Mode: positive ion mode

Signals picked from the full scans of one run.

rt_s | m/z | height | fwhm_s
113 | 185.117 | 6.1e5 | 17
113 | 444.368 | 5.6e5 | 8
113 | 199.133 | 5.3e5 | 15
113 | 414.321 | 5.2e5 | 7
113 | 388.253 | 4.2e5 | 7
113 | 368.279 | 4.1e5 | 7
113 | 440.337 | 3.9e5 | 12
113 | 800.578 | 3.6e5 | 44
113 | 552.401 | 3.5e5 | 12
113 | 315.143 | 2.4e5 | 14
113 | 360.165 | 1.9e5 | 12
115 | 122.097 | 7.4e5 | 27
115 | 89.618 | 7.1e5 | 15
115 | 285.133 | 5.6e5 | 17
115 | 215.128 | 5.4e5 | 15
115 | 480.278 | 5.2e5 | 9
115 | 271.117 | 4.9e5 | 12
115 | 259.117 | 4.9e5 | 10
115 | 342.264 | 4.5e5 | 7
115 | 329.159 | 3.9e5 | 15
115 | 273.169 | 3.8e5 | 12
115 | 289.164 | 3.1e5 | 10
115 | 548.317 | 3.1e5 | 7
115 | 316.139 | 2.8e5 | 17
115 | 216.159 | 2.7e5 | 12
116 | 364.196 | 7.6e5 | 14
116 | 386.290 | 6.7e5 | 7
116 | 516.298 | 6.5e5 | 7
116 | 300.201 | 6.5e5 | 7
116 | 318.154 | 6.1e5 | 17
116 | 388.305 | 5.7e5 | 7
116 | 259.154 | 4.8e5 | 15
116 | 202.144 | 4.4e5 | 9
116 | 194.118 | 4.1e5 | 7
116 | 350.180 | 3.1e5 | 12
116 | 283.117 | 3.1e5 | 10
116 | 200.128 | 2.8e5 | 16
116 | 180.102 | 2.5e5 | 19
116 | 286.128 | 2.3e5 | 8
116 | 223.096 | 2.0e5 | 10
